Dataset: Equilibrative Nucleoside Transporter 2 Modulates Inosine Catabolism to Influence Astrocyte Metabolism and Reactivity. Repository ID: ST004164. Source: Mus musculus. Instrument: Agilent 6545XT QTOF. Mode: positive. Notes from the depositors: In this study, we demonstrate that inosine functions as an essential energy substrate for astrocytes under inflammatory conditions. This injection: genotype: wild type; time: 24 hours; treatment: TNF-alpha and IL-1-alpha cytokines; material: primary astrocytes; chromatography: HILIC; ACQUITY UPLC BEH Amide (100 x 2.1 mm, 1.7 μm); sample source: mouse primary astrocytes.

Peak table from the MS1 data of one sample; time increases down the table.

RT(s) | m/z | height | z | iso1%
158 | 95.024 | 3.5e2 | - | -
158 | 123.081 | 1.4e3 | - | -
158 | 167.107 | 1.1e3 | - | -
158 | 114.066 | 9.6e2 | - | -
158 | 142.122 | 6.4e2 | - | -
158 | 74.060 | 5.3e2 | - | -
158 | 304.898 | 3.8e2 | - | -
158 | 166.086 | 3.8e2 | - | -
158 | 137.106 | 3.1e2 | - | -
159 | 143.117 | 8.8e2 | - | -
159 | 156.139 | 8.6e2 | - | -
159 | 123.117 | 5.4e2 | - | -
159 | 101.108 | 4.9e2 | - | -
159 | 96.044 | 4.8e2 | - | -
159 | 125.096 | 4.7e2 | - | -
159 | 327.179 | 4.2e2 | - | -
159 | 194.102 | 4.1e2 | - | -
159 | 83.085 | 3.9e2 | - | -
159 | 113.060 | 7.1e2 | - | -
159 | 152.070 | 6.9e2 | - | -
159 | 128.121 | 5.9e2 | - | -
159 | 202.104 | 4.0e2 | - | -
159 | 250.987 | 4.0e2 | - | -
159 | 149.097 | 2.7e2 | - | -
159 | 298.167 | 2.7e2 | - | -
159 | 400.350 | 2.7e2 | - | -
159 | 399.084 | 2.6e2 | - | -
160 | 130.086 | 6.9e2 | - | -
160 | 99.055 | 3.9e2 | - | -
160 | 413.265 | 3.8e2 | - | -
160 | 444.402 | 2.8e2 | - | -
160 | 116.016 | 1.2e3 | - | -
160 | 178.086 | 1.1e3 | - | -
160 | 84.974 | 3.2e2 | - | -
161 | 136.062 | 6.0e2 | - | -
161 | 112.076 | 5.2e2 | - | -
161 | 126.066 | 3.8e2 | - | -
161 | 211.134 | 3.6e2 | - | -
161 | 243.042 | 5.0e2 | - | -
161 | 447.344 | 4.5e2 | - | -
161 | 195.122 | 3.9e2 | - | -
162 | 123.054 | 1.2e3 | - | -
162 | 194.117 | 9.0e2 | - | -
162 | 108.080 | 5.3e2 | - | -
162 | 111.055 | 5.2e2 | - | -
162 | 184.180 | 3.2e2 | - | -
162 | 282.051 | 2.9e2 | - | -
162 | 169.086 | 7.1e2 | - | -
162 | 88.087 | 6.7e2 | - | -
162 | 81.045 | 5.5e2 | - | -
162 | 212.129 | 2.5e2 | - | -
163 | 242.133 | 6.0e2 | - | -
163 | 110.060 | 4.3e2 | - | -
163 | 102.128 | 3.8e2 | - | -
163 | 186.112 | 3.2e2 | - | -
163 | 172.097 | 2.8e2 | - | -
163 | 393.285 | 3.4e2 | - | -
163 | 198.113 | 2.7e2 | - | -
164 | 420.014 | 1.3e3 | - | -
164 | 773.074 | 8.6e2 | - | -
164 | 127.024 | 6.9e2 | - | -
164 | 435.986 | 4.3e2 | - | -
164 | 95.049 | 6.6e2 | - | -
164 | 163.977 | 6.4e2 | - | -
164 | 795.056 | 5.5e2 | - | -
164 | 276.100 | 4.4e2 | - | -
164 | 128.126 | 3.8e2 | - | -
164 | 648.060 | 3.3e2 | - | -
164 | 126.091 | 2.8e2 | - | -
165 | 398.032 | 1.3e3 | - | -
165 | 303.184 | 9.4e2 | - | -
165 | 119.049 | 9.3e2 | - | -
165 | 128.018 | 8.5e2 | - | -
165 | 195.138 | 5.8e2 | - | -
165 | 501.064 | 4.7e2 | - | -
165 | 670.042 | 4.3e2 | - | -
165 | 214.189 | 3.6e2 | - | -
165 | 817.037 | 3.4e2 | - | -
165 | 525.043 | 3.0e2 | - | -
165 | 376.049 | 2.6e2 | - | -
165 | 123.044 | 1.3e3 | - | -
165 | 295.000 | 7.8e2 | - | -
165 | 153.138 | 7.6e2 | - | -
165 | 189.087 | 5.5e2 | - | -
165 | 147.077 | 4.0e2 | - | -
165 | 121.064 | 3.9e2 | - | -
166 | 234.127 | 7.7e2 | - | -
166 | 222.113 | 7.0e2 | - | -
166 | 545.028 | 5.0e2 | - | -
166 | 181.124 | 3.7e2 | - | -
166 | 225.207 | 3.2e2 | - | -
166 | 198.086 | 2.5e2 | - | -
166 | 147.044 | 6.2e2 | - | -
166 | 463.978 | 5.7e2 | - | -
166 | 103.123 | 5.5e2 | - | -
166 | 166.059 | 3.6e2 | - | -
166 | 330.195 | 3.3e2 | - | -
167 | 55.054 | 6.5e2 | - | -
167 | 225.131 | 6.0e2 | - | -
167 | 457.969 | 3.6e2 | - | -
167 | 130.100 | 5.6e2 | - | -
167 | 105.954 | 4.0e2 | - | -
167 | 82.914 | 3.4e2 | - | -
167 | 327.179 | 2.9e2 | - | -
167 | 567.009 | 2.8e2 | - | -
168 | 166.134 | 9.3e2 | - | -
168 | 208.180 | 6.7e2 | - | -
168 | 109.064 | 5.3e2 | - | -
168 | 239.222 | 5.0e2 | - | -
168 | 171.982 | 3.8e2 | - | -
168 | 335.105 | 3.6e2 | - | -
168 | 103.955 | 8.8e2 | - | -
168 | 155.117 | 8.0e2 | - | -
168 | 332.956 | 7.7e2 | - | -
168 | 99.044 | 7.5e2 | - | -
168 | 479.952 | 3.9e2 | - | -
168 | 106.065 | 3.8e2 | - | -
169 | 316.981 | 1.3e3 | - | -
169 | 342.237 | 4.4e2 | - | -
169 | 180.102 | 4.1e2 | - | -
169 | 142.141 | 4.1e2 | - | -
169 | 140.119 | 9.3e2 | - | -
169 | 130.122 | 3.0e2 | - | -
170 | 144.927 | 3.4e2 | - | -
174 | 128.953 | 9.7e2 | - | -
175 | 165.054 | 1.4e3 | - | -
175 | 138.055 | 7.1e2 | - | -
175 | 342.231 | 5.2e2 | - | -
176 | 226.091 | 8.5e2 | - | -
176 | 134.118 | 4.5e2 | - | -
176 | 143.019 | 4.1e2 | - | -
176 | 182.082 | 1.3e3 | - | -
176 | 241.154 | 1.0e3 | - | -
176 | 123.045 | 5.4e2 | - | -
176 | 91.054 | 5.3e2 | - | -
177 | 104.082 | 1.3e3 | - | -
177 | 145.050 | 7.8e2 | - | -
177 | 55.054 | 6.5e2 | - | -
177 | 144.102 | 6.5e2 | - | -
177 | 101.008 | 3.8e2 | - | -
177 | 114.066 | 3.7e2 | - | -
177 | 225.206 | 3.3e2 | - | -
177 | 171.982 | 3.1e2 | - | -
178 | 163.970 | 8.6e2 | - | -
178 | 222.113 | 7.3e2 | - | -
178 | 106.087 | 5.8e2 | - | -
178 | 97.065 | 5.6e2 | - | -
178 | 139.051 | 5.4e2 | - | -
178 | 125.071 | 4.0e2 | - | -
178 | 152.071 | 3.8e2 | - | -
178 | 186.197 | 3.6e2 | - | -
178 | 421.328 | 3.5e2 | - | -
178 | 116.126 | 3.0e2 | - | -
178 | 123.091 | 2.9e2 | - | -
178 | 122.081 | 1.1e3 | - | -
178 | 223.977 | 4.9e2 | - | -
178 | 479.952 | 4.0e2 | - | -
178 | 95.086 | 3.5e2 | - | -
178 | 112.095 | 3.5e2 | - | -
178 | 229.229 | 3.4e2 | - | -
178 | 262.121 | 2.7e2 | - | -
179 | 227.187 | 1.3e3 | - | -
179 | 463.978 | 7.1e2 | - | -
179 | 361.190 | 5.5e2 | - | -
179 | 74.096 | 4.4e2 | - | -
179 | 457.967 | 3.7e2 | - | -
179 | 199.196 | 3.6e2 | - | -
179 | 121.102 | 3.2e2 | - | -
179 | 256.248 | 3.2e2 | - | -
179 | 110.071 | 7.7e2 | - | -
179 | 359.123 | 5.4e2 | - | -
179 | 310.966 | 4.5e2 | - | -
179 | 139.094 | 4.4e2 | - | -
180 | 104.071 | 9.5e2 | - | -
180 | 441.995 | 6.5e2 | - | -
180 | 237.195 | 2.7e2 | - | -
180 | 149.023 | 2.4e2 | - | -
180 | 277.062 | 8.9e2 | - | -
180 | 294.999 | 6.3e2 | - | -
180 | 213.207 | 5.2e2 | - | -
180 | 85.910 | 5.1e2 | - | -
180 | 399.346 | 3.8e2 | - | -
180 | 567.009 | 2.9e2 | - | -
181 | 420.014 | 1.1e3 | - | -
181 | 102.091 | 9.8e2 | - | -
181 | 692.022 | 4.5e2 | - | -
181 | 435.984 | 4.3e2 | - | -
181 | 77.039 | 4.2e2 | - | -
181 | 124.076 | 3.8e2 | - | -
181 | 150.000 | 3.6e2 | - | -
182 | 163.974 | 1.2e3 | - | -
182 | 413.998 | 6.8e2 | - | -
182 | 670.041 | 6.7e2 | - | -
182 | 430.161 | 2.4e2 | - | -
182 | 795.056 | 1.1e3 | - | -
183 | 626.079 | 1.3e3 | - | -
183 | 376.050 | 1.2e3 | - | -
183 | 648.060 | 9.4e2 | - | -
183 | 539.019 | 5.5e2 | - | -
183 | 288.983 | 5.4e2 | - | -
